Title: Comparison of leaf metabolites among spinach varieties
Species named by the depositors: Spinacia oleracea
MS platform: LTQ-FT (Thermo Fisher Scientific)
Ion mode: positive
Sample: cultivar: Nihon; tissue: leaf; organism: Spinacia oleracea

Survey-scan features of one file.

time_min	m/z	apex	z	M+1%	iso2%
44.39	393.301	7.3e3	-	-	-
44.39	861.549	7.0e3	-	-	-
44.43	553.596	1.1e4	-	-	-
44.43	540.620	1.0e4	-	-	-
44.43	539.604	9.2e3	-	-	-
44.50	266.232	2.1e4	-	-	-
44.50	540.599	8.4e3	-	-	-
44.50	757.556	7.8e3	-	-	-
44.53	812.580	9.1e3	-	-	-
44.57	378.031	2.0e4	-	-	-
44.57	810.899	9.9e3	-	-	-
44.57	612.208	5.8e3	-	-	-
44.57	1124.723	5.2e3	-	-	-
44.60	142.097	1.5e4	-	-	-
44.60	1495.722	1.3e4	-	-	-
44.60	189.018	6.7e3	-	-	-
44.64	1141.653	6.7e3	-	-	-
44.64	810.950	5.4e3	-	-	-
44.64	304.645	4.5e3	-	-	-
44.67	379.038	3.1e4	-	-	-
44.67	570.826	9.9e3	-	-	-
44.67	852.514	3.9e3	-	-	-
44.74	754.538	5.6e3	-	-	-
44.81	610.266	6.1e3	-	-	-
44.81	736.576	5.5e3	-	-	-
44.88	235.183	1.6e4	-	-	-
44.88	143.118	1.1e4	-	-	-
44.88	540.934	7.2e3	3	81	-
44.88	540.955	6.3e3	-	-	-
44.91	189.018	5.6e3	-	-	-
44.94	541.615	1.2e4	-	-	-
44.98	266.232	2.2e4	-	-	-
44.98	1132.738	1.3e4	1	86	-
44.98	1124.613	4.6e3	-	-	-
45.01	236.184	4.0e4	-	-	-
45.01	670.428	1.5e4	-	-	-
45.01	327.271	9.5e3	-	-	-
45.01	345.282	7.7e3	-	-	-
45.01	391.284	7.6e3	-	-	-
45.04	553.595	1.1e4	-	-	-
